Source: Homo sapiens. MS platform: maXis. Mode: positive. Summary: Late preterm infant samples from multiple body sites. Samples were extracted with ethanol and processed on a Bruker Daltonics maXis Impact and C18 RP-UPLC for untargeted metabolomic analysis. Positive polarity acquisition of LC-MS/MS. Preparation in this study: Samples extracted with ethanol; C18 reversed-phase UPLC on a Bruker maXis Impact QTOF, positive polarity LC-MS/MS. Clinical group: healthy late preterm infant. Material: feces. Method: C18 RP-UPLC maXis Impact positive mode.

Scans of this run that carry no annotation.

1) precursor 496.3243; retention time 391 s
[
1. 104.1039 (25)
2. 124.9955 (5)
3. 184.0674 (100)
4. 185.0712 (5)
5. 496.3255 (20)
]

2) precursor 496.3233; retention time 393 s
[
1. 86.0952 (4)
2. 104.1043 (25)
3. 124.9956 (6)
4. 184.0673 (100)
5. 185.0702 (5)
6. 313.2650 (4)
7. 496.3247 (19)
]

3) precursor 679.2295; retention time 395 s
[
1. 335.1786 (10)
2. 337.0933 (100)
3. 338.0969 (19)
4. 353.1880 (11)
5. 365.1236 (58)
6. 366.1267 (15)
7. 659.3032 (5)
8. 677.3146 (6)
]

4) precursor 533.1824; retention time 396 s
[
1. 105.0301 (96)
2. 106.0338 (8)
3. 163.0699 (71)
4. 164.0730 (9)
5. 178.9947 (5)
6. 197.0053 (7)
7. 215.0147 (13)
8. 359.0666 (4)
9. 362.1153 (80)
10. 363.1181 (9)
11. 399.0977 (10)
12. 503.1203 (100)
13. 504.1232 (31)
14. 505.1258 (7)
15. 521.1295 (13)
]

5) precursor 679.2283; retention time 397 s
[
1. 333.1920 (13)
2. 334.1960 (10)
3. 335.1796 (7)
4. 337.0927 (100)
5. 338.0964 (22)
6. 353.1876 (6)
7. 365.1232 (64)
8. 366.1264 (17)
]

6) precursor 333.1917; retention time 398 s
[
1. 105.0305 (41)
2. 149.0541 (100)
3. 150.0590 (12)
4. 215.0167 (5)
5. 333.1922 (4)
]

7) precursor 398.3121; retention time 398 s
[
1. 85.0258 (99)
2. 95.0835 (5)
3. 105.0325 (4)
4. 109.0971 (5)
5. 121.0984 (5)
6. 135.1125 (6)
7. 144.0971 (18)
8. 149.1256 (4)
9. 237.2086 (5)
10. 339.2413 (23)
11. 398.3129 (100)
]

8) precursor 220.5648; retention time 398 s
[
1. 95.0461 (15)
2. 105.0309 (37)
3. 106.0330 (5)
4. 150.9801 (10)
5. 160.9840 (9)
6. 168.9886 (6)
7. 178.9955 (17)
8. 197.0057 (55)
9. 215.0158 (100)
]

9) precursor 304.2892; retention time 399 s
[
1. 79.0525 (8)
2. 81.0677 (9)
3. 91.0515 (100)
4. 93.0662 (10)
5. 105.0667 (26)
6. 117.0654 (12)
7. 119.0820 (19)
8. 121.0977 (11)
9. 129.0645 (9)
10. 131.0807 (28)
11. 133.0954 (18)
12. 145.0956 (25)
13. 147.1105 (8)
14. 157.0953 (7)
15. 159.1117 (8)
16. 212.2300 (75)
17. 213.2328 (9)
18. 304.2883 (54)
]

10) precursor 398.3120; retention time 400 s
[
1. 85.0259 (100)
2. 121.0968 (6)
3. 135.1127 (6)
4. 144.0963 (13)
5. 237.2101 (4)
6. 339.2411 (19)
7. 398.3119 (97)
]

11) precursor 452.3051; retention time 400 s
[
1. 89.0572 (21)
2. 101.0928 (10)
3. 107.0663 (9)
4. 111.0400 (14)
5. 145.1167 (27)
6. 155.0646 (100)
7. 156.0678 (8)
8. 157.0806 (22)
9. 163.1270 (46)
10. 164.1302 (5)
11. 173.0752 (18)
12. 217.0987 (17)
13. 255.1486 (11)
14. 261.1226 (8)
15. 317.1836 (26)
]

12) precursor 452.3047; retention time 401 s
[
1. 89.0567 (17)
2. 101.0928 (10)
3. 105.0310 (8)
4. 107.0659 (6)
5. 111.0406 (9)
6. 145.1168 (30)
7. 149.0543 (6)
8. 155.0649 (100)
9. 156.0691 (11)
10. 157.0806 (24)
11. 163.1262 (42)
12. 164.1308 (6)
13. 173.0749 (18)
14. 217.0974 (14)
15. 255.1494 (13)
16. 261.1240 (10)
17. 295.0615 (11)
18. 317.1836 (26)
]

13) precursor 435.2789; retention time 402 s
[
1. 89.0571 (19)
2. 101.0915 (8)
3. 105.0306 (5)
4. 111.0399 (13)
5. 127.0697 (5)
6. 145.1181 (9)
7. 149.0546 (7)
8. 155.0646 (100)
9. 156.0684 (8)
10. 157.0811 (19)
11. 163.1264 (17)
12. 173.0734 (11)
13. 217.0990 (9)
14. 255.1478 (7)
15. 266.2756 (5)
16. 317.1853 (10)
]

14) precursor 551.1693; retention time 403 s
[
1. 105.0294 (11)
2. 149.0539 (100)
3. 150.0570 (10)
4. 193.0785 (7)
]

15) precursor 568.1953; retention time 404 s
[
1. 105.0292 (8)
2. 149.0538 (100)
3. 150.0569 (9)
4. 193.0786 (11)
]

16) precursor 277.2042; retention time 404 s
[
1. 79.0511 (39)
2. 81.0674 (51)
3. 91.0512 (47)
4. 93.0662 (78)
5. 95.0822 (100)
6. 97.0962 (23)
7. 105.0654 (49)
8. 107.0812 (50)
9. 109.0971 (49)
10. 119.0811 (46)
11. 121.0958 (37)
12. 123.1109 (22)
13. 133.0950 (41)
14. 135.1105 (52)
15. 147.1096 (40)
16. 151.1055 (31)
17. 161.1250 (21)
18. 277.2038 (25)
]

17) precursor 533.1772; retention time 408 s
[
1. 105.0289 (75)
2. 106.0323 (6)
3. 149.0529 (25)
4. 163.0681 (100)
5. 164.0711 (12)
6. 197.0037 (6)
7. 215.0131 (9)
8. 301.0957 (26)
9. 319.0352 (5)
10. 362.1116 (63)
11. 363.1150 (8)
12. 381.0844 (10)
13. 399.0935 (42)
14. 400.0974 (9)
15. 503.1152 (65)
16. 504.1184 (22)
17. 521.1245 (21)
18. 522.1285 (6)
]

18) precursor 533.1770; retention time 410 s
[
1. 105.0289 (82)
2. 106.0321 (6)
3. 149.0525 (9)
4. 163.0678 (100)
5. 164.0711 (11)
6. 197.0032 (8)
7. 215.0128 (13)
8. 301.0961 (30)
9. 319.0344 (10)
10. 362.1118 (75)
11. 363.1143 (8)
12. 381.0840 (11)
13. 399.0931 (53)
14. 400.0962 (12)
15. 503.1152 (76)
16. 504.1190 (23)
17. 521.1243 (36)
18. 522.1277 (11)
]

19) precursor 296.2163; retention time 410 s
[
1. 79.0514 (36)
2. 81.0309 (76)
3. 81.0667 (43)
4. 91.0509 (28)
5. 93.0669 (33)
6. 95.0451 (41)
7. 95.0816 (27)
8. 105.0656 (34)
9. 107.0811 (40)
10. 109.0596 (20)
11. 109.0967 (31)
12. 119.0812 (35)
13. 133.0953 (48)
14. 147.1108 (31)
15. 151.1051 (100)
16. 165.1201 (75)
17. 215.0115 (24)
18. 277.2033 (34)
]

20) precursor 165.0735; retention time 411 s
[
1. 77.0361 (24)
2. 95.0451 (36)
3. 96.0489 (5)
4. 105.0305 (100)
5. 106.0331 (14)
]

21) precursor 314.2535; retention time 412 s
[
1. 86.0566 (76)
2. 87.0406 (19)
3. 95.0818 (9)
4. 104.0658 (18)
5. 105.0290 (35)
6. 149.0521 (100)
7. 150.0562 (11)
]

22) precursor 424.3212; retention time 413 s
[
1. 83.0824 (4)
2. 85.0250 (71)
3. 86.0297 (3)
4. 95.0820 (6)
5. 97.0957 (4)
6. 109.0971 (6)
7. 119.0789 (3)
8. 121.0941 (3)
9. 144.0951 (16)
10. 161.1236 (3)
11. 180.9824 (3)
12. 337.1867 (5)
13. 355.1989 (4)
14. 424.3219 (100)
]

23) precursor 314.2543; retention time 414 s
[
1. 86.0569 (38)
2. 87.0414 (7)
3. 104.0660 (7)
4. 105.0285 (40)
5. 149.0528 (100)
6. 150.0554 (10)
]

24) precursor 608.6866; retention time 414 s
[
1. 89.0564 (65)
2. 102.0633 (25)
3. 121.0597 (40)
4. 124.0752 (20)
5. 133.0799 (100)
6. 144.0699 (22)
7. 147.0734 (21)
8. 165.0831 (20)
9. 166.0837 (25)
10. 177.1038 (53)
11. 188.0957 (15)
12. 247.1943 (52)
13. 291.2186 (32)
14. 407.1839 (27)
15. 451.2102 (33)
16. 495.2339 (27)
17. 605.3958 (25)
18. 606.3990 (15)
]

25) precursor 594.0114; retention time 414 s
[
1. 87.0402 (13)
2. 89.0561 (58)
3. 102.0632 (17)
4. 121.0593 (44)
5. 124.0749 (23)
6. 133.0797 (100)
7. 144.0707 (27)
8. 146.0870 (12)
9. 147.0739 (14)
10. 165.0834 (16)
11. 166.0830 (17)
12. 177.1039 (50)
13. 221.1281 (13)
14. 247.1940 (48)
15. 291.2181 (29)
16. 407.1855 (25)
17. 451.2088 (32)
18. 495.2344 (23)
]

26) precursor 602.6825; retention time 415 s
[
1. 80.0524 (12)
2. 87.0405 (14)
3. 89.0560 (65)
4. 102.0637 (27)
5. 121.0592 (48)
6. 124.0753 (24)
7. 133.0800 (100)
8. 144.0697 (16)
9. 146.0875 (13)
10. 147.0728 (19)
11. 165.0834 (22)
12. 177.1042 (49)
13. 221.1285 (11)
14. 247.1943 (45)
15. 291.2175 (24)
16. 407.1845 (22)
17. 451.2082 (23)
18. 495.2348 (19)
]

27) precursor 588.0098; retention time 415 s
[
1. 80.0511 (12)
2. 85.0979 (13)
3. 87.0408 (12)
4. 89.0559 (59)
5. 102.0634 (29)
6. 121.0592 (58)
7. 124.0752 (25)
8. 133.0799 (100)
9. 144.0697 (14)
10. 147.0728 (17)
11. 165.0842 (20)
12. 166.0826 (13)
13. 177.1043 (41)
14. 247.1945 (46)
15. 291.2177 (21)
16. 407.1850 (26)
17. 451.2083 (25)
18. 495.2324 (18)
]

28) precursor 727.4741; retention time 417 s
[
1. 87.0465 (13)
2. 89.0622 (54)
3. 102.0701 (18)
4. 121.0672 (30)
5. 124.0836 (21)
6. 133.0888 (100)
7. 144.0801 (15)
8. 147.0837 (14)
9. 155.1031 (13)
10. 165.0943 (19)
11. 166.0943 (15)
12. 177.1160 (47)
13. 247.2110 (54)
14. 291.2378 (42)
15. 451.2397 (14)
16. 724.4424 (51)
17. 724.9447 (42)
18. 725.4490 (21)
]

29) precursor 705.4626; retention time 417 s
[
1. 89.0621 (53)
2. 102.0701 (18)
3. 121.0671 (31)
4. 124.0833 (24)
5. 133.0886 (100)
6. 144.0802 (15)
7. 146.0969 (13)
8. 147.0832 (16)
9. 155.1027 (16)
10. 165.0945 (22)
11. 166.0939 (12)
12. 177.1161 (47)
13. 221.1427 (13)
14. 247.2108 (58)
15. 291.2380 (46)
16. 702.4286 (54)
17. 702.9319 (44)
18. 703.4332 (21)
]

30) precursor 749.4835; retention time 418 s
[
1. 89.0621 (52)
2. 102.0701 (14)
3. 121.0676 (24)
4. 124.0840 (19)
5. 133.0887 (100)
6. 144.0798 (23)
7. 147.0832 (15)
8. 165.0945 (18)
9. 166.0944 (17)
10. 177.1160 (48)
11. 221.1432 (13)
12. 247.2106 (54)
13. 291.2380 (44)
14. 407.2120 (15)
15. 451.2394 (17)
16. 746.4554 (62)
17. 746.9615 (53)
18. 747.4647 (29)
]

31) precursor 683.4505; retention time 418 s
[
1. 89.0622 (57)
2. 102.0702 (20)
3. 121.0674 (35)
4. 124.0839 (24)
5. 133.0887 (100)
6. 144.0801 (13)
7. 146.0971 (14)
8. 147.0836 (16)
9. 155.1026 (14)
10. 165.0947 (22)
11. 166.0950 (12)
12. 177.1161 (46)
13. 247.2107 (56)
14. 291.2378 (40)
15. 451.2392 (10)
16. 680.4157 (61)
17. 680.9174 (45)
18. 681.4198 (21)
]

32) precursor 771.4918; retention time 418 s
[
1. 89.0622 (55)
2. 102.0706 (19)
3. 121.0671 (21)
4. 124.0836 (16)
5. 133.0889 (100)
6. 144.0802 (26)
7. 147.0830 (14)
8. 165.0948 (18)
9. 166.0940 (21)
10. 177.1159 (59)
11. 247.2111 (55)
12. 291.2382 (46)
13. 407.2123 (17)
14. 451.2401 (21)
15. 495.2672 (14)
16. 768.4711 (66)
17. 768.9749 (61)
18. 769.4778 (30)
]

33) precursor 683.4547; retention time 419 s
[
1. 89.0631 (57)
2. 102.0715 (17)
3. 121.0689 (36)
4. 124.0851 (21)
5. 133.0904 (100)
6. 144.0820 (18)
7. 147.0850 (18)
8. 165.0962 (20)
9. 166.0965 (13)
10. 177.1179 (46)
11. 247.2135 (56)
12. 248.2177 (13)
13. 291.2413 (38)
14. 407.2170 (13)
15. 451.2446 (13)
16. 680.4243 (74)
17. 680.9261 (56)
18. 681.4282 (29)
]

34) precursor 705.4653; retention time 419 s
[
1. 89.0633 (48)
2. 102.0715 (17)
3. 121.0685 (29)
4. 124.0846 (17)
5. 133.0905 (100)
6. 144.0822 (21)
7. 147.0851 (15)
8. 165.0962 (20)
9. 166.0962 (17)
10. 177.1181 (45)
11. 247.2137 (54)
12. 248.2173 (13)
13. 291.2415 (40)
14. 407.2176 (15)
15. 451.2446 (16)
16. 702.4374 (74)
17. 702.9385 (57)
18. 703.4428 (31)
]

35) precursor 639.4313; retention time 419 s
[
1. 89.0632 (53)
2. 102.0718 (19)
3. 121.0689 (51)
4. 124.0852 (24)
5. 133.0903 (100)
6. 144.0822 (13)
7. 147.0851 (18)
8. 155.1050 (13)
9. 165.0962 (23)
10. 166.0972 (12)
11. 177.1180 (46)
12. 221.1458 (12)
13. 247.2134 (58)
14. 291.2412 (40)
15. 451.2437 (15)
16. 636.3961 (90)
17. 636.8984 (61)
18. 637.3979 (31)
]

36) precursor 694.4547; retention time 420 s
[
1. 87.0478 (12)
2. 89.0630 (59)
3. 121.0688 (27)
4. 133.0904 (100)
5. 144.0818 (25)
6. 147.0857 (19)
7. 165.0963 (15)
8. 166.0964 (23)
9. 177.1180 (52)
10. 221.1460 (16)
11. 247.2137 (62)
12. 248.2177 (12)
13. 291.2408 (52)
14. 407.2160 (28)
15. 451.2457 (31)
16. 495.2735 (24)
17. 669.3992 (15)
18. 691.4233 (12)
]

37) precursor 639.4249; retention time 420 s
[
1. 89.0636 (56)
2. 102.0718 (15)
3. 121.0695 (45)
4. 124.0858 (17)
5. 133.0912 (89)
6. 144.0826 (16)
7. 147.0861 (16)
8. 165.0968 (19)
9. 166.0967 (15)
10. 177.1187 (40)
11. 247.2152 (56)
12. 291.2425 (30)
13. 407.2202 (13)
14. 451.2469 (15)
15. 495.2740 (11)
16. 636.3992 (100)
17. 636.9003 (68)
18. 637.4022 (35)
]

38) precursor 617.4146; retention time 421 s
[
1. 89.0633 (48)
2. 102.0718 (18)
3. 121.0694 (46)
4. 124.0851 (15)
5. 133.0908 (78)
6. 144.0826 (14)
7. 147.0858 (18)
8. 165.0972 (22)
9. 166.0972 (14)
10. 177.1183 (35)
11. 247.2147 (47)
12. 291.2428 (31)
13. 407.2198 (12)
14. 451.2473 (16)
15. 495.2755 (11)
16. 614.3849 (100)
17. 614.8867 (69)
18. 615.3878 (33)
]

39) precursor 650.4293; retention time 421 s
[
1. 89.0637 (66)
2. 121.0690 (34)
3. 133.0908 (100)
4. 144.0821 (35)
5. 147.0862 (21)
6. 149.1021 (17)
7. 165.0966 (17)
8. 166.0964 (20)
9. 177.1189 (46)
10. 221.1456 (13)
11. 247.2138 (69)
12. 291.2422 (48)
13. 337.1170 (39)
14. 363.1908 (14)
15. 407.2185 (30)
16. 451.2469 (38)
17. 495.2758 (27)
18. 625.3773 (14)
]

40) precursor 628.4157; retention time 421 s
[
1. 85.1047 (16)
2. 89.0636 (60)
3. 121.0691 (26)
4. 133.0911 (100)
5. 144.0824 (24)
6. 147.0859 (17)
7. 149.1007 (12)
8. 165.0970 (17)
9. 166.0971 (16)
10. 177.1190 (47)
11. 247.2148 (61)
12. 248.2197 (15)
13. 291.2430 (47)
14. 407.2195 (32)
15. 451.2469 (44)
16. 495.2754 (23)
17. 603.3665 (13)
18. 625.3845 (13)
]

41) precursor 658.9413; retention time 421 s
[
1. 89.0634 (64)
2. 102.0715 (14)
3. 121.0692 (36)
4. 124.0855 (20)
5. 133.0910 (100)
6. 144.0826 (27)
7. 147.0863 (20)
8. 165.0973 (23)
9. 166.0966 (24)
10. 177.1191 (55)
11. 221.1478 (15)
12. 247.2149 (62)
13. 248.2184 (13)
14. 291.2428 (49)
15. 365.1498 (14)
16. 407.2183 (16)
17. 451.2470 (23)
18. 495.2737 (15)
]

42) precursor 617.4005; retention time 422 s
[
1. 89.0637 (7)
2. 121.0691 (6)
3. 124.0854 (2)
4. 133.0912 (12)
5. 144.0831 (3)
6. 147.0856 (3)
7. 165.0970 (3)
8. 166.0969 (2)
9. 177.1184 (6)
10. 247.2150 (8)
11. 291.2425 (5)
12. 319.2368 (3)
13. 407.2200 (3)
14. 451.2460 (3)
15. 614.3842 (14)
16. 614.8867 (9)
17. 615.3875 (5)
18. 617.3941 (100)
]

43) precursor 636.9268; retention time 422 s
[
1. 89.0634 (49)
2. 102.0719 (15)
3. 121.0692 (45)
4. 124.0858 (15)
5. 133.0912 (100)
6. 144.0825 (27)
7. 147.0856 (23)
8. 149.1016 (15)
9. 165.0978 (22)
10. 166.0972 (24)
11. 177.1187 (45)
12. 188.1119 (13)
13. 247.2148 (62)
14. 291.2432 (45)
15. 337.1161 (19)
16. 407.2222 (18)
17. 451.2451 (20)
18. 495.2738 (15)
]

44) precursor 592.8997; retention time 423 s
[
1. 87.0481 (15)
2. 89.0635 (65)
3. 102.0724 (14)
4. 121.0694 (63)
5. 124.0851 (15)
6. 133.0908 (100)
7. 144.0830 (24)
8. 147.0857 (24)
9. 149.1016 (19)
10. 165.0965 (21)
11. 166.0965 (21)
12. 177.1192 (48)
13. 221.1462 (13)
14. 247.2147 (68)
15. 291.2428 (41)
16. 407.2173 (25)
17. 451.2460 (28)
18. 495.2747 (17)
]

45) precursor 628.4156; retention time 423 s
[
1. 89.0632 (67)
2. 121.0691 (47)
3. 133.0906 (100)
4. 144.0823 (26)
5. 147.0865 (22)
6. 149.1010 (19)
7. 165.0977 (22)
8. 166.0961 (17)
9. 177.1178 (60)
10. 247.2151 (56)
11. 248.2158 (16)
12. 291.2444 (41)
13. 337.1169 (23)
14. 407.2196 (40)
15. 451.2467 (38)
16. 495.2766 (27)
17. 603.3624 (21)
18. 625.3843 (18)
]

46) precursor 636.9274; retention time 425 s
[
1. 89.0635 (68)
2. 102.0713 (16)
3. 121.0696 (43)
4. 124.0845 (15)
5. 133.0901 (100)
6. 144.0824 (31)
7. 147.0872 (27)
8. 149.1008 (18)
9. 165.0966 (23)
10. 166.0964 (24)
11. 177.1187 (58)
12. 247.2143 (65)
13. 291.2434 (50)
14. 337.1175 (77)
15. 338.1215 (36)
16. 407.2194 (23)
17. 451.2483 (32)
18. 495.2769 (16)
]

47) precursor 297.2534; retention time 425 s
[
1. 67.0580 (5)
2. 79.0578 (6)
3. 81.0739 (16)
4. 93.0743 (8)
5. 95.0895 (28)
6. 97.1058 (5)
7. 107.0894 (7)
8. 109.1051 (16)
9. 121.1060 (6)
10. 135.1222 (7)
11. 141.1331 (6)
12. 151.1533 (4)
13. 153.1332 (5)
14. 169.1288 (8)
15. 169.1651 (31)
16. 183.1447 (100)
17. 184.1488 (9)
18. 251.2466 (14)
]

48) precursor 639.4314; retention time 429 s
[
1. 89.0636 (3)
2. 121.0695 (2)
3. 133.0912 (5)
4. 144.0829 (2)
5. 165.0980 (1)
6. 166.0973 (1)
7. 177.1196 (3)
8. 247.2161 (1)
9. 319.2352 (2)
10. 337.1185 (1)
11. 339.2383 (1)
12. 341.2229 (2)
13. 357.2449 (4)
14. 371.2248 (1)
15. 372.2304 (1)
16. 375.2577 (2)
17. 636.4072 (2)
18. 639.4326 (100)
]

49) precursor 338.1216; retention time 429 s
[
1. 86.0634 (66)
2. 87.0473 (26)
3. 95.0899 (34)
4. 104.0754 (30)
5. 105.0386 (63)
6. 106.0431 (20)
7. 109.1055 (21)
8. 121.1055 (19)
9. 296.2621 (33)
10. 303.1967 (22)
11. 321.2248 (53)
12. 338.1215 (100)
]

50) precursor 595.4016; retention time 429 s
[
1. 89.0641 (3)
2. 121.0697 (2)
3. 133.0914 (3)
4. 147.0864 (1)
5. 149.0661 (2)
6. 163.0813 (2)
7. 177.1017 (1)
8. 177.1199 (2)
9. 183.1456 (3)
10. 251.2475 (3)
11. 261.2322 (2)
12. 279.2433 (12)
13. 280.2467 (2)
14. 297.2547 (5)
15. 298.2589 (1)
16. 592.3725 (2)
17. 592.8794 (2)
18. 595.4049 (100)
]

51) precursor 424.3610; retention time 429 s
[
1. 85.0331 (59)
2. 95.0915 (8)
3. 109.1054 (12)
4. 144.1088 (18)
5. 147.1228 (7)
6. 153.0012 (7)
7. 163.0796 (8)
8. 180.9969 (14)
9. 245.2391 (7)
10. 263.2494 (8)
11. 301.1531 (100)
12. 302.1574 (18)
13. 339.2332 (77)
14. 340.2339 (13)
15. 357.2475 (82)
16. 358.2518 (21)
17. 375.2571 (35)
18. 424.3611 (91)
]

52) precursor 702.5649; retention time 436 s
[
1. 71.0902 (6)
2. 85.1052 (7)
3. 87.0480 (8)
4. 89.0635 (56)
5. 113.1373 (7)
6. 117.0965 (11)
7. 127.1530 (7)
8. 131.0747 (6)
9. 133.0914 (100)
10. 177.1196 (39)
11. 221.1492 (11)
12. 261.2306 (6)
13. 271.0913 (6)
14. 365.1519 (26)
15. 503.3240 (8)
16. 685.5363 (27)
17. 686.5385 (8)
18. 702.5651 (33)
]

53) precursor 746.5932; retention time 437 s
[
1. 85.1048 (12)
2. 89.0639 (55)
3. 113.1376 (10)
4. 117.0960 (10)
5. 127.1530 (8)
6. 131.0757 (8)
7. 133.0918 (100)
8. 134.0951 (10)
9. 177.1185 (52)
10. 221.1457 (18)
11. 227.2464 (8)
12. 265.1754 (8)
13. 271.2738 (7)
14. 315.3028 (15)
15. 547.3543 (8)
16. 729.5676 (32)
17. 730.5734 (10)
18. 746.5923 (68)
]

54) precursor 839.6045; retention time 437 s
[
1. 89.0647 (1)
2. 133.0917 (2)
3. 177.1188 (1)
4. 835.6606 (1)
5. 836.6581 (1)
6. 837.5889 (6)
7. 838.0405 (1)
8. 839.6044 (100)
]

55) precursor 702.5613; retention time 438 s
[
1. 85.1039 (8)
2. 89.0637 (45)
3. 113.1359 (7)
4. 131.0756 (7)
5. 133.0907 (100)
6. 134.0933 (9)
7. 175.1043 (6)
8. 177.1182 (55)
9. 178.1222 (6)
10. 221.1460 (14)
11. 227.2451 (8)
12. 271.2729 (10)
13. 315.2991 (7)
14. 365.1496 (23)
15. 503.3222 (7)
16. 685.5334 (24)
17. 686.5360 (12)
18. 702.5616 (46)
]

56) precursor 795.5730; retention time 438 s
[
1. 133.0919 (1)
2. 177.1192 (1)
3. 477.2616 (1)
4. 478.2724 (1)
5. 792.5128 (1)
6. 793.5029 (1)
7. 795.5728 (100)
]

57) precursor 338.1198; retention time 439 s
[
1. 105.0356 (27)
2. 109.1041 (23)
3. 161.0713 (43)
4. 163.0353 (22)
5. 189.0520 (28)
6. 205.0999 (23)
7. 207.0627 (68)
8. 215.0291 (25)
9. 225.0704 (23)
10. 227.1137 (20)
11. 233.0804 (42)
12. 249.1236 (20)
13. 251.0884 (58)
14. 277.1064 (45)
15. 318.2232 (28)
16. 318.7191 (21)
17. 321.1306 (31)
18. 338.1170 (100)
]

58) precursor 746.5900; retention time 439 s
[
1. 85.1054 (12)
2. 87.0487 (10)
3. 89.0639 (50)
4. 113.1359 (10)
5. 117.0957 (9)
6. 127.1521 (11)
7. 131.0751 (8)
8. 133.0909 (100)
9. 175.1040 (9)
10. 177.1188 (49)
11. 183.2177 (11)
12. 221.1458 (15)
13. 271.2738 (8)
14. 315.3018 (12)
15. 547.3541 (9)
16. 729.5623 (28)
17. 730.5667 (11)
18. 746.5919 (55)
]

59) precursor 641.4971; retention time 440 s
[
1. 71.0888 (10)
2. 83.0910 (7)
3. 89.0622 (69)
4. 133.0884 (100)
5. 134.0931 (11)
6. 149.0636 (10)
7. 163.0776 (8)
8. 177.1156 (51)
9. 221.1414 (11)
10. 337.1095 (11)
11. 339.2254 (24)
12. 345.2401 (14)
13. 357.2389 (45)
14. 375.2509 (29)
15. 638.3889 (8)
16. 639.4051 (23)
17. 639.5023 (11)
18. 639.8919 (8)
]

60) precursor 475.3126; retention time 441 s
[
1. 89.0610 (6)
2. 133.0876 (8)
3. 472.3045 (19)
4. 472.8065 (12)
5. 473.3498 (100)
6. 475.3122 (59)
]
